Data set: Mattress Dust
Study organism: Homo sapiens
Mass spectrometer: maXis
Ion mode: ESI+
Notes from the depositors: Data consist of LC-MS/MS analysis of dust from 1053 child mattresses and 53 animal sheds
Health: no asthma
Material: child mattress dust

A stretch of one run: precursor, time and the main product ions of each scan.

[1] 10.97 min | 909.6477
| m/z | rel. int. |
|---|---|
| 133.0873 | 1 |
| 909.6483 | 100 |

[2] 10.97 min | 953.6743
| m/z | rel. int. |
|---|---|
| 953.6739 | 100 |

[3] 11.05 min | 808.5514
| m/z | rel. int. |
|---|---|
| 175.1312 | 8 |
| 179.1172 | 5 |
| 375.2348 | 5 |
| 433.2727 | 5 |
| 491.3185 | 6 |
| 505.3365 | 5 |
| 665.4393 | 5 |
| 805.5977 | 7 |
| 806.5966 | 6 |
| 808.5506 | 100 |

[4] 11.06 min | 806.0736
| m/z | rel. int. |
|---|---|
| 117.0900 | 100 |
| 175.1354 | 66 |
| 233.1763 | 59 |
| 375.2290 | 59 |
| 433.2773 | 92 |
| 491.3215 | 61 |
| 505.3367 | 71 |
| 563.3812 | 83 |
| 607.4032 | 71 |
| 665.4374 | 66 |

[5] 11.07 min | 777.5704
| m/z | rel. int. |
|---|---|
| 175.1352 | 2 |
| 233.1754 | 1 |
| 389.2508 | 1 |
| 447.2925 | 2 |
| 505.3321 | 2 |
| 563.3726 | 2 |
| 621.4149 | 1 |
| 737.5002 | 1 |
| 775.5544 | 1 |
| 777.5699 | 100 |

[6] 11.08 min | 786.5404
| m/z | rel. int. |
|---|---|
| 117.0903 | 6 |
| 175.1329 | 10 |
| 184.0735 | 10 |
| 389.2517 | 9 |
| 447.2913 | 10 |
| 505.3377 | 9 |
| 563.3768 | 10 |
| 621.4239 | 7 |
| 679.4610 | 8 |
| 786.5378 | 100 |

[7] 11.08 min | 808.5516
| m/z | rel. int. |
|---|---|
| 117.0932 | 6 |
| 186.1198 | 5 |
| 433.2751 | 6 |
| 491.3204 | 5 |
| 621.4114 | 7 |
| 665.4440 | 6 |
| 679.4579 | 7 |
| 805.5880 | 6 |
| 806.6044 | 7 |
| 808.5488 | 100 |

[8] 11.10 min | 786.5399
| m/z | rel. int. |
|---|---|
| 117.0883 | 6 |
| 157.1211 | 5 |
| 184.0730 | 6 |
| 389.2491 | 6 |
| 447.2915 | 8 |
| 505.3332 | 8 |
| 563.3759 | 6 |
| 621.4168 | 7 |
| 679.4604 | 5 |
| 786.5375 | 100 |

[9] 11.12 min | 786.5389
| m/z | rel. int. |
|---|---|
| 117.0938 | 4 |
| 175.1341 | 5 |
| 184.0736 | 6 |
| 389.2518 | 9 |
| 447.2929 | 8 |
| 505.3369 | 7 |
| 563.3796 | 8 |
| 621.4172 | 5 |
| 679.4623 | 7 |
| 786.5386 | 100 |

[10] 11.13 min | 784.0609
| m/z | rel. int. |
|---|---|
| 157.1046 | 52 |
| 175.1337 | 88 |
| 233.1774 | 50 |
| 389.2509 | 55 |
| 447.2917 | 92 |
| 505.3325 | 89 |
| 563.3756 | 100 |
| 564.3792 | 46 |
| 621.4163 | 74 |
| 679.4641 | 74 |

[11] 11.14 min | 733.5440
| m/z | rel. int. |
|---|---|
| 133.0862 | 1 |
| 184.0716 | 1 |
| 595.4685 | 1 |
| 731.5020 | 1 |
| 731.5394 | 1 |
| 733.5440 | 100 |

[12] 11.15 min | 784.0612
| m/z | rel. int. |
|---|---|
| 117.0927 | 70 |
| 175.1349 | 94 |
| 184.0735 | 64 |
| 233.1747 | 73 |
| 389.2533 | 83 |
| 447.2951 | 86 |
| 505.3349 | 100 |
| 563.3749 | 99 |
| 621.4194 | 73 |
| 679.4587 | 90 |

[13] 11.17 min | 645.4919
| m/z | rel. int. |
|---|---|
| 645.4919 | 100 |

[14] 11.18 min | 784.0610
| m/z | rel. int. |
|---|---|
| 175.1331 | 50 |
| 184.0748 | 93 |
| 331.2131 | 61 |
| 389.2496 | 66 |
| 447.2917 | 100 |
| 505.3325 | 79 |
| 563.3743 | 66 |
| 621.4180 | 90 |
| 679.4628 | 74 |
| 737.5016 | 53 |

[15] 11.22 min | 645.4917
| m/z | rel. int. |
|---|---|
| 643.4747 | 3 |
| 645.4915 | 100 |

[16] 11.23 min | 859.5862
| m/z | rel. int. |
|---|---|
| 157.1233 | 10 |
| 175.1307 | 7 |
| 447.2902 | 8 |
| 491.3285 | 8 |
| 505.3372 | 9 |
| 593.3865 | 6 |
| 767.5007 | 8 |
| 859.5833 | 100 |

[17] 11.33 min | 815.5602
| m/z | rel. int. |
|---|---|
| 157.1043 | 4 |
| 175.1345 | 4 |
| 389.2510 | 6 |
| 447.2927 | 6 |
| 505.3317 | 8 |
| 563.3743 | 8 |
| 621.4180 | 7 |
| 679.4601 | 9 |
| 737.5003 | 6 |
| 815.5568 | 100 |

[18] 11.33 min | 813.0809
| m/z | rel. int. |
|---|---|
| 117.0917 | 56 |
| 175.1323 | 87 |
| 233.1775 | 52 |
| 389.2511 | 54 |
| 447.2917 | 68 |
| 505.3339 | 100 |
| 563.3793 | 100 |
| 621.4207 | 85 |
| 679.4578 | 73 |
| 737.5012 | 76 |

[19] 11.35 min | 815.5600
| m/z | rel. int. |
|---|---|
| 117.0912 | 7 |
| 389.2485 | 6 |
| 447.2908 | 11 |
| 505.3336 | 9 |
| 563.3742 | 9 |
| 564.3838 | 6 |
| 621.4210 | 7 |
| 679.4615 | 7 |
| 737.4939 | 5 |
| 815.5595 | 100 |

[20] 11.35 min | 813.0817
| m/z | rel. int. |
|---|---|
| 117.0916 | 45 |
| 175.1334 | 65 |
| 186.1242 | 57 |
| 389.2512 | 79 |
| 447.2915 | 93 |
| 505.3356 | 79 |
| 563.3768 | 79 |
| 621.4174 | 100 |
| 679.4576 | 59 |
| 811.3179 | 65 |

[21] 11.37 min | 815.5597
| m/z | rel. int. |
|---|---|
| 389.2522 | 6 |
| 447.2929 | 7 |
| 505.3310 | 9 |
| 563.3763 | 6 |
| 621.4158 | 7 |
| 679.4607 | 6 |
| 737.4995 | 7 |
| 795.5338 | 6 |
| 813.3142 | 4 |
| 815.5601 | 100 |

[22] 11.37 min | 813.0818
| m/z | rel. int. |
|---|---|
| 117.0927 | 76 |
| 175.1340 | 75 |
| 186.1240 | 72 |
| 389.2517 | 94 |
| 447.2907 | 78 |
| 505.3344 | 83 |
| 563.3764 | 97 |
| 621.4175 | 82 |
| 737.5001 | 64 |
| 811.3124 | 100 |

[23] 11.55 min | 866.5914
| m/z | rel. int. |
|---|---|
| 235.1574 | 7 |
| 264.2649 | 8 |
| 447.2904 | 7 |
| 491.3260 | 7 |
| 563.3759 | 9 |
| 607.4023 | 9 |
| 665.4518 | 11 |
| 679.4527 | 11 |
| 723.4909 | 10 |
| 866.5906 | 100 |

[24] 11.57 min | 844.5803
| m/z | rel. int. |
|---|---|
| 117.0896 | 6 |
| 186.1227 | 6 |
| 389.2540 | 5 |
| 447.2919 | 9 |
| 505.3389 | 10 |
| 563.3770 | 8 |
| 621.4230 | 8 |
| 679.4639 | 6 |
| 737.5049 | 10 |
| 844.5784 | 100 |

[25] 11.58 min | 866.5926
| m/z | rel. int. |
|---|---|
| 175.1332 | 10 |
| 264.2671 | 14 |
| 265.2697 | 11 |
| 331.2084 | 7 |
| 389.2512 | 7 |
| 491.3119 | 9 |
| 549.3635 | 8 |
| 607.3963 | 7 |
| 723.4816 | 7 |
| 866.5921 | 100 |

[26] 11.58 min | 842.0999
| m/z | rel. int. |
|---|---|
| 117.0917 | 89 |
| 186.1225 | 96 |
| 233.1745 | 88 |
| 389.2511 | 56 |
| 447.2898 | 77 |
| 505.3353 | 96 |
| 563.3740 | 94 |
| 621.4170 | 100 |
| 679.4607 | 86 |
| 737.4995 | 71 |

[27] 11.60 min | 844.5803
| m/z | rel. int. |
|---|---|
| 175.1349 | 5 |
| 186.1245 | 6 |
| 389.2529 | 6 |
| 447.2899 | 6 |
| 505.3353 | 9 |
| 563.3762 | 10 |
| 621.4163 | 8 |
| 679.4629 | 8 |
| 737.4980 | 5 |
| 844.5786 | 100 |

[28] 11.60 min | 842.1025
| m/z | rel. int. |
|---|---|
| 117.0917 | 46 |
| 175.1326 | 50 |
| 447.2932 | 68 |
| 505.3333 | 100 |
| 506.3363 | 42 |
| 563.3783 | 37 |
| 621.4192 | 87 |
| 679.4600 | 52 |
| 737.5034 | 53 |
| 795.5415 | 39 |

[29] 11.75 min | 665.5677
| m/z | rel. int. |
|---|---|
| 280.2666 | 5 |
| 665.5687 | 100 |

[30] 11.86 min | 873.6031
| m/z | rel. int. |
|---|---|
| 157.1052 | 9 |
| 186.1276 | 6 |
| 389.2547 | 7 |
| 447.2943 | 8 |
| 505.3324 | 12 |
| 563.3823 | 7 |
| 621.4167 | 10 |
| 679.4601 | 11 |
| 795.5508 | 9 |
| 873.5997 | 100 |

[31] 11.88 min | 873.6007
| m/z | rel. int. |
|---|---|
| 117.0917 | 5 |
| 157.1048 | 7 |
| 186.1228 | 8 |
| 389.2523 | 8 |
| 505.3391 | 6 |
| 563.3735 | 7 |
| 621.4155 | 10 |
| 679.4714 | 6 |
| 737.4960 | 9 |
| 873.6002 | 100 |

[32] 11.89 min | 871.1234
| m/z | rel. int. |
|---|---|
| 117.0902 | 51 |
| 157.1034 | 100 |
| 175.1323 | 58 |
| 389.2513 | 63 |
| 447.2936 | 46 |
| 563.3754 | 74 |
| 621.4169 | 63 |
| 679.4594 | 69 |
| 737.5025 | 49 |
| 795.5424 | 44 |

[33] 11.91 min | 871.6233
| m/z | rel. int. |
|---|---|
| 117.0900 | 45 |
| 175.1324 | 41 |
| 215.1440 | 54 |
| 389.2512 | 50 |
| 447.2895 | 68 |
| 505.3383 | 97 |
| 563.3741 | 100 |
| 621.4230 | 62 |
| 679.4658 | 70 |
| 737.4910 | 39 |

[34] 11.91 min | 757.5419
| m/z | rel. int. |
|---|---|
| 133.0871 | 5 |
| 227.2013 | 7 |
| 228.1988 | 4 |
| 755.5255 | 16 |
| 757.5431 | 100 |

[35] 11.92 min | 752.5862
| m/z | rel. int. |
|---|---|
| 171.1373 | 7 |
| 199.1705 | 4 |
| 227.2005 | 100 |
| 228.2030 | 15 |
| 229.2070 | 4 |
| 752.5972 | 5 |

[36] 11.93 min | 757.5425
| m/z | rel. int. |
|---|---|
| 133.0864 | 7 |
| 227.1997 | 9 |
| 755.5230 | 18 |
| 757.5419 | 100 |

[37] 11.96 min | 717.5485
| m/z | rel. int. |
|---|---|
| 714.5234 | 10 |
| 715.5283 | 4 |
| 717.5465 | 100 |

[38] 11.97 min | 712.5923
| m/z | rel. int. |
|---|---|
| 133.0854 | 100 |
| 177.1157 | 85 |
| 227.2000 | 72 |
| 228.2045 | 67 |
| 327.2069 | 37 |
| 413.3992 | 37 |
| 696.5656 | 40 |

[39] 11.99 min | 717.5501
| m/z | rel. int. |
|---|---|
| 713.5164 | 3 |
| 714.5203 | 15 |
| 715.5283 | 8 |
| 717.5505 | 100 |

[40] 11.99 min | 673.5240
| m/z | rel. int. |
|---|---|
| 671.5016 | 2 |
| 673.5226 | 100 |

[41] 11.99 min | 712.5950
| m/z | rel. int. |
|---|---|
| 133.0866 | 100 |
| 177.1149 | 83 |
| 227.2016 | 70 |
| 228.2059 | 69 |
| 415.2597 | 32 |
| 695.5732 | 42 |
| 709.5659 | 32 |
| 710.5453 | 29 |
| 712.5864 | 61 |

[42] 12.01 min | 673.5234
| m/z | rel. int. |
|---|---|
| 670.4977 | 1 |
| 671.4955 | 2 |
| 673.5231 | 100 |

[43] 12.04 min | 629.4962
| m/z | rel. int. |
|---|---|
| 627.4826 | 1 |
| 629.4958 | 100 |

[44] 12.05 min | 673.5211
| m/z | rel. int. |
|---|---|
| 670.4937 | 12 |
| 671.4965 | 5 |
| 673.5227 | 100 |

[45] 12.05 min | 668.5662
| m/z | rel. int. |
|---|---|
| 133.0864 | 29 |
| 177.1118 | 20 |
| 227.1962 | 27 |
| 228.2000 | 20 |
| 651.5434 | 24 |
| 665.5671 | 100 |
| 666.5677 | 82 |

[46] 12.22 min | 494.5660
| m/z | rel. int. |
|---|---|
| 270.3177 | 4 |
| 494.5663 | 100 |

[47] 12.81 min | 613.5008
| m/z | rel. int. |
|---|---|
| 611.4945 | 4 |
| 613.5010 | 100 |

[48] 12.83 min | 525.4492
| m/z | rel. int. |
|---|---|
| 250.2504 | 2 |
| 523.4294 | 11 |
| 525.4490 | 100 |

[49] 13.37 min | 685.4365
| m/z | rel. int. |
|---|---|
| 685.4364 | 100 |
| 685.5491 | 5 |
